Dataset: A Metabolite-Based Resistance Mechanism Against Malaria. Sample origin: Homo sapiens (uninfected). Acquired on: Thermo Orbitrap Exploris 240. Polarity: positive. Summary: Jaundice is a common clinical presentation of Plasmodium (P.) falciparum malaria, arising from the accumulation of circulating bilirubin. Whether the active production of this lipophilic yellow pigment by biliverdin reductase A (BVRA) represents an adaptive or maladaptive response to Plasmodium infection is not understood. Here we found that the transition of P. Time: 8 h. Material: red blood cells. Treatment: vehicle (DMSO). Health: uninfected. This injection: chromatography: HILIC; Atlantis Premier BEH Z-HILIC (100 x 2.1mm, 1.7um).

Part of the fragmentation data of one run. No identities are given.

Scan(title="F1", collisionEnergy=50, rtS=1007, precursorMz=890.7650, masses=[400.1634, 412.2211, 445.2104, 453.2108, 467.1858, 524.2457, 538.2229, 546.2579, 553.3070, 554.2986, 592.3130, 637.3332, 654.3560, 655.3595, 749.4467, 767.4427, 768.4462, 772.4259, 772.9311, 775.4340, 820.4883, 866.5110], heights=[0.30, 0.25, 0.25, 0.27, 0.38, 0.44, 0.29, 0.26, 0.46, 0.30, 0.28, 0.29, 1.00, 0.28, 0.38, 0.97, 0.45, 0.38, 0.28, 0.25, 0.48, 0.54])

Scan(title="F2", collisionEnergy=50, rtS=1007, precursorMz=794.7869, masses=[84.0808, 110.0711, 240.9869, 711.7885], heights=[0.84, 1.00, 0.52, 0.61])

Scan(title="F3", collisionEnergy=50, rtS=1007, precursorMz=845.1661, masses=[424.9315, 446.9518, 654.3588, 767.4404, 773.9469, 826.3106], heights=[0.53, 0.62, 1.00, 0.76, 0.68, 0.67])

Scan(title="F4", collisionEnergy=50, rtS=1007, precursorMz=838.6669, masses=[706.7401, 737.8483, 835.9786], heights=[1.00, 0.95, 0.82])

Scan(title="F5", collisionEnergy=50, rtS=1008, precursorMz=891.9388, masses=[405.2173, 452.3344, 467.1915, 528.2456, 553.3117, 654.3579, 655.3639, 656.3608, 683.3786, 749.4415, 750.4317, 767.4466, 768.4441, 866.5103], heights=[0.21, 0.24, 0.45, 0.25, 0.50, 0.86, 0.33, 0.25, 0.26, 0.34, 0.26, 1.00, 0.23, 0.34])

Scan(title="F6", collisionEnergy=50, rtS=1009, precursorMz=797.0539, masses=[400.1615, 462.2389, 466.2747, 467.1898, 476.2592, 486.2675, 524.2514, 538.2262, 553.3115, 554.2886, 621.3481, 637.3395, 654.3618, 655.3600, 693.3820, 749.4526, 767.4424, 768.4343, 772.4254, 775.4352, 792.3854, 795.1615], heights=[0.25, 0.24, 0.32, 0.46, 0.23, 0.23, 0.31, 0.48, 0.65, 0.27, 0.31, 0.36, 0.89, 0.39, 0.41, 0.48, 1.00, 0.46, 0.48, 0.49, 0.33, 0.31])

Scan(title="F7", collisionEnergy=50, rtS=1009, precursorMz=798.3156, masses=[654.3614, 655.3635, 713.8920, 749.4418, 767.4490], heights=[1.00, 0.50, 0.34, 0.41, 0.64])

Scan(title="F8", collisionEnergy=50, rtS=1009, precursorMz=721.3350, masses=[460.9904, 654.3558, 718.4319], heights=[0.66, 0.80, 1.00])

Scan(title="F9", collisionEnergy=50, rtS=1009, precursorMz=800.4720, masses=[434.9217, 466.0267, 800.4763], heights=[0.76, 0.71, 1.00])

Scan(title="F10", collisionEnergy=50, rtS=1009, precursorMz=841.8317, masses=[405.2240, 412.2239, 467.1871, 484.2894, 497.2144, 524.2485, 536.2805, 538.2230, 553.3113, 637.3356, 654.3558, 655.3636, 726.3850, 749.4503, 750.4370, 767.4396, 768.4455, 772.9222, 773.9292, 813.4211, 820.4839, 831.4564], heights=[0.29, 0.23, 0.41, 0.23, 0.23, 0.32, 0.23, 0.32, 0.63, 0.40, 1.00, 0.32, 0.25, 0.30, 0.32, 0.85, 0.43, 0.25, 0.22, 0.30, 0.33, 0.23])

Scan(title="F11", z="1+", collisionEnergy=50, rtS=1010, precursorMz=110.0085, masses=[48.9831, 103.9624], heights=[1.00, 1.00])

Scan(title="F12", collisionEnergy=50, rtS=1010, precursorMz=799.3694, masses=[538.2271, 654.3668, 714.3611, 767.4433], heights=[0.40, 0.57, 0.36, 1.00])

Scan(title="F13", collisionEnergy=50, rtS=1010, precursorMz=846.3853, masses=[846.7742, 3915.0322, 5418.6406], heights=[1.00, 0.67, 0.81])

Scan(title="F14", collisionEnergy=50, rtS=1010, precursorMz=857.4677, masses=[726.4196, 854.0135], heights=[0.86, 1.00])

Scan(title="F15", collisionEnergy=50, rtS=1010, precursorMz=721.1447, masses=[420.0676, 439.5796, 450.2822, 451.2458, 467.4344, 515.0313, 558.4512, 599.4407, 601.0544, 625.3701, 654.3592, 655.9721, 696.2167], heights=[1.00, 0.78, 0.96, 0.85, 0.97, 0.76, 0.62, 0.75, 0.87, 0.82, 0.90, 0.81, 0.74])

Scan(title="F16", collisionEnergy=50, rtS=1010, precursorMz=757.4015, masses=[539.2645, 553.3121, 566.3029, 611.3198, 637.3281, 654.3604, 655.3666, 656.3639, 707.4037, 720.3791, 757.4068], heights=[0.49, 0.91, 0.47, 0.43, 0.44, 1.00, 0.59, 0.68, 0.57, 0.48, 0.45])

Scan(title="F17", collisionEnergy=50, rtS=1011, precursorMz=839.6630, masses=[110.0711, 120.0808, 129.1025, 237.9467], heights=[1.00, 0.38, 0.23, 0.14])

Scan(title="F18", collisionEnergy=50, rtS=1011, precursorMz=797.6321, masses=[400.1626, 466.2764, 467.1872, 524.2473, 538.2268, 553.3112, 608.3268, 637.3387, 654.3591, 655.3630, 656.3633, 749.4327, 767.4420, 768.4513, 772.9213, 777.4053], heights=[0.31, 0.34, 0.71, 0.43, 0.41, 0.74, 0.31, 0.51, 1.00, 0.71, 0.42, 0.52, 1.00, 0.62, 0.42, 0.37])

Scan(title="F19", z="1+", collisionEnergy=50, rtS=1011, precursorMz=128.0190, masses=[45.9029, 82.0653, 94.0051, 111.0901], heights=[0.24, 1.00, 0.26, 0.34])

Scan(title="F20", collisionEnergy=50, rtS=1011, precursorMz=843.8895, masses=[436.1187, 524.2441, 654.3578, 767.4387, 772.4257], heights=[0.62, 0.50, 1.00, 0.75, 0.68])

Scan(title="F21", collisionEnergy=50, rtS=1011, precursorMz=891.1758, masses=[412.2247, 466.2789, 467.1884, 497.2162, 524.2475, 538.2256, 546.2608, 553.3116, 621.3488, 637.3372, 654.3564, 655.3627, 693.3907, 749.4470, 767.4461, 768.4488, 772.4277, 772.9277, 773.4217, 795.4077, 820.4878, 866.5043], heights=[0.20, 0.23, 0.23, 0.20, 0.31, 0.25, 0.25, 0.44, 0.22, 0.34, 1.00, 0.40, 0.22, 0.28, 0.84, 0.46, 0.36, 0.28, 0.21, 0.24, 0.33, 0.36])

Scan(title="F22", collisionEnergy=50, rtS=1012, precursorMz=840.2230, masses=[415.5654, 538.4585], heights=[1.00, 0.92])

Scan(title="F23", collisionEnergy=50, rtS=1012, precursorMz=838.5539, masses=[110.0710, 120.0807, 129.1021, 662.0026], heights=[1.00, 0.48, 0.24, 0.24])

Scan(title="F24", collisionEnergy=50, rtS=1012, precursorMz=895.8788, masses=[433.7701, 520.9910, 541.0201, 654.3561, 799.4174, 801.6219], heights=[0.62, 0.65, 0.73, 1.00, 0.76, 0.81])

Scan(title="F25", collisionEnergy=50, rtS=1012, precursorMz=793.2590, masses=[84.0806, 131.0334, 536.9551, 722.1191], heights=[0.84, 0.90, 1.00, 0.78])

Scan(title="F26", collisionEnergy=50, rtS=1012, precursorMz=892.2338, masses=[400.1644, 405.2238, 477.9536, 553.3018, 637.3473, 654.3648, 655.3511, 724.3804, 767.4469, 790.4086, 854.8198, 866.5026], heights=[0.28, 0.32, 0.35, 0.50, 0.29, 0.59, 0.44, 0.31, 1.00, 0.33, 0.34, 0.71])

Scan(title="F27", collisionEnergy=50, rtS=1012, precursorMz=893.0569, masses=[550.3008, 553.3033, 637.3322, 767.4356], heights=[0.56, 0.68, 0.59, 1.00])

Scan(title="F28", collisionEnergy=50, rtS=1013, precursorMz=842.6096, masses=[467.1844, 553.3106, 592.3269, 654.3576, 680.3544, 767.4410], heights=[0.43, 0.52, 0.32, 1.00, 0.33, 0.79])

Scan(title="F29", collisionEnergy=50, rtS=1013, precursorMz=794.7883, masses=[84.0805, 110.0716, 272.8525, 358.0703, 388.0130, 720.5776], heights=[0.67, 1.00, 0.52, 0.44, 0.49, 0.52])

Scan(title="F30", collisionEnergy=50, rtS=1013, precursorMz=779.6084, masses=[403.1889, 466.5194, 486.7366, 514.2990, 531.8513], heights=[0.99, 0.81, 0.91, 0.97, 1.00])

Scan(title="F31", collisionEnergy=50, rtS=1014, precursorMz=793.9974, masses=[86.0964, 92.1067, 110.0715, 362.1722], heights=[0.77, 0.77, 1.00, 0.90])

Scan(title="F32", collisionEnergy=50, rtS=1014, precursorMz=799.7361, masses=[429.5096, 439.2257, 524.2400, 767.4440], heights=[0.50, 0.52, 0.78, 1.00])

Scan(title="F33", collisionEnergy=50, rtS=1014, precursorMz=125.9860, masses=[84.9596, 102.2209, 108.0445], heights=[0.55, 0.30, 1.00])

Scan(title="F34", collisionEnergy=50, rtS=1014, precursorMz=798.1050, masses=[425.2283, 654.3560], heights=[0.77, 1.00])

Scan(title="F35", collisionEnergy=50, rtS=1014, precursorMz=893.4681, masses=[553.3097, 654.3596, 767.4496, 782.4256], heights=[0.46, 0.72, 1.00, 0.61])

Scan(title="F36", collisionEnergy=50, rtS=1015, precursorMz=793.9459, masses=[86.0963, 110.0713, 268.0902, 679.4479], heights=[0.35, 1.00, 0.40, 0.44])

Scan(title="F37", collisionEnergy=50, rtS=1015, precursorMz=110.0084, masses=[45.9719, 52.9615, 78.2377, 86.8406, 88.6497], heights=[0.95, 1.00, 0.96, 0.95, 0.90])

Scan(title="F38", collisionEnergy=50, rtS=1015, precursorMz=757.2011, masses=[400.1604, 467.1891, 476.2660, 553.3062, 554.2958, 560.4019, 607.3519, 654.3599, 655.3592, 693.3701, 737.3934, 742.0762], heights=[0.41, 0.33, 0.34, 0.42, 0.33, 0.37, 0.33, 1.00, 0.59, 0.53, 0.47, 0.43])

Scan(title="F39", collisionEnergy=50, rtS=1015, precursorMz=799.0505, masses=[654.3733, 767.4425, 784.4252], heights=[0.51, 1.00, 0.53])

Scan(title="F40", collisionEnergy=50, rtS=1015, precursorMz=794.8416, masses=[84.0806, 110.0712, 156.1099, 221.8076, 263.1497, 536.2760], heights=[0.87, 1.00, 0.42, 0.45, 0.43, 0.59])

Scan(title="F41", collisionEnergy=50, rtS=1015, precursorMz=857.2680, masses=[790.4817, 855.0143], heights=[0.71, 1.00])

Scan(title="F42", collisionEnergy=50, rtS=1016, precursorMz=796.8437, masses=[400.1624, 441.1923, 445.2108, 466.2796, 467.1903, 484.2932, 524.2471, 538.2249, 553.3033, 621.3478, 637.3345, 654.3543, 656.3616, 694.3784, 712.9105, 749.4407, 750.4394, 767.4392, 768.4421, 772.4218, 772.9415, 775.4286], heights=[0.22, 0.28, 0.21, 0.24, 0.40, 0.21, 0.23, 0.36, 0.41, 0.31, 0.32, 1.00, 0.23, 0.22, 0.23, 0.35, 0.21, 0.78, 0.41, 0.23, 0.21, 0.26])

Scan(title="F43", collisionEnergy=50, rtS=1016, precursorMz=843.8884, masses=[462.8080, 497.2185, 546.2667, 654.3567, 767.4490, 772.4221, 829.4660], heights=[0.60, 0.71, 0.64, 1.00, 0.88, 0.86, 0.71])

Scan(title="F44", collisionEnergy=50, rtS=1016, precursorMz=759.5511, masses=[467.1965, 654.3624], heights=[0.50, 1.00])

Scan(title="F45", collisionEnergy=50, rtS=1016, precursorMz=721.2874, masses=[512.6870, 548.7729, 553.2993, 654.3641, 708.1514], heights=[0.69, 0.68, 0.95, 0.90, 1.00])

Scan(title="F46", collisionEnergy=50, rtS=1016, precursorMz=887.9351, masses=[402.6048, 429.3398, 490.2267, 494.4126, 508.4480, 522.7644, 563.8882, 633.1499, 690.0629, 699.1657, 736.0847, 833.2571, 837.5967, 850.6426], heights=[0.75, 0.77, 0.86, 0.90, 0.78, 0.91, 0.86, 0.81, 0.74, 1.00, 0.74, 0.83, 0.76, 0.76])

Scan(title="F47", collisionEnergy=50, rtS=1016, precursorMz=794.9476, masses=[729.0286], heights=[1.00])

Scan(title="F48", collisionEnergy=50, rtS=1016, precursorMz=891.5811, masses=[467.1889, 524.2454, 534.1901, 538.2239, 547.2504, 553.3030, 564.2985, 600.2831, 636.8438, 637.3315, 654.3606, 656.3648, 693.3802, 708.3830, 709.3889, 749.4359, 767.4459, 768.4448, 772.4228, 775.4467, 820.4823, 866.5021], heights=[0.46, 0.22, 0.25, 0.27, 0.26, 0.37, 0.25, 0.24, 0.32, 0.30, 0.97, 0.40, 0.29, 0.28, 0.30, 0.44, 1.00, 0.47, 0.32, 0.29, 0.41, 0.46])

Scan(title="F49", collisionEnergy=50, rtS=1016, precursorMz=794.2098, masses=[86.0962, 93.9935, 103.1266, 110.0713, 225.0383, 291.8538, 308.2560, 678.6085, 733.3364], heights=[0.36, 0.40, 0.36, 1.00, 0.40, 0.35, 0.35, 0.37, 0.35])

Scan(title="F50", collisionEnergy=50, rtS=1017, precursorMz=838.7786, masses=[91.7398, 99.4693, 110.0713, 113.6022, 120.0810, 129.1025, 152.3795, 184.7573], heights=[0.15, 0.15, 1.00, 0.15, 0.47, 0.41, 0.17, 0.15])

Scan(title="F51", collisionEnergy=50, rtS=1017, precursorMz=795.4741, masses=[84.0806, 108.8609, 110.0715, 120.0811, 363.6637], heights=[0.88, 0.41, 1.00, 0.40, 0.40])

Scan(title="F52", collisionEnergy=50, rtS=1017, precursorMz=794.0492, masses=[1479.7018, 1766.0856], heights=[1.00, 1.00])

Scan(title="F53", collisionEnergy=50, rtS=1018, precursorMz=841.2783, masses=[400.1602, 466.2787, 467.1897, 476.2635, 524.2487, 528.2410, 538.2289, 553.3091, 607.3500, 637.3369, 654.3584, 655.3586, 656.3671, 693.3792, 706.4180, 749.4431, 767.4377, 768.4459, 772.4226, 772.9265, 813.4266, 820.4816], heights=[0.19, 0.24, 0.34, 0.22, 0.27, 0.20, 0.28, 0.45, 0.20, 0.31, 0.83, 0.30, 0.26, 0.21, 0.19, 0.36, 1.00, 0.39, 0.30, 0.22, 0.25, 0.41])

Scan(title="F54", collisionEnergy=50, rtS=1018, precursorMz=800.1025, masses=[566.5510], heights=[1.00])

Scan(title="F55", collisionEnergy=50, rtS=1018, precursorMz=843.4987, masses=[440.5898, 497.2148, 592.3199, 654.3647, 692.3662, 711.7946, 767.4387, 838.4365], heights=[0.50, 0.40, 0.53, 1.00, 0.47, 0.42, 0.88, 0.50])

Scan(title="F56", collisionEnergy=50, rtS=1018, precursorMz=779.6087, masses=[549.5318, 567.5441], heights=[1.00, 0.97])

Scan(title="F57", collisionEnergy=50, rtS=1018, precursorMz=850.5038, masses=[823.5571], heights=[1.00])

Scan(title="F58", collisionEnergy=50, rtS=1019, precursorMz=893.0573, masses=[523.3087, 553.3138, 767.4458, 820.5065], heights=[0.41, 0.54, 1.00, 0.63])

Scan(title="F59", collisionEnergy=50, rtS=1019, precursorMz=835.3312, masses=[110.0715, 118.0697, 120.0811, 177.8707, 640.3903], heights=[1.00, 0.29, 0.44, 0.33, 0.29])

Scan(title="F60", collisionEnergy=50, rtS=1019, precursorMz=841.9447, masses=[400.1625, 417.2142, 441.1896, 467.1873, 467.2657, 536.2845, 538.2250, 546.2593, 553.3099, 607.3348, 612.3833, 637.3384, 654.3564, 655.3579, 726.3893, 749.4363, 767.4387, 768.4492, 769.4533, 772.9260, 808.4340, 820.4832], heights=[0.32, 0.37, 0.28, 0.47, 0.27, 0.29, 0.34, 0.29, 0.63, 0.27, 0.27, 0.34, 0.95, 0.31, 0.41, 0.55, 1.00, 0.43, 0.27, 0.30, 0.38, 0.52])
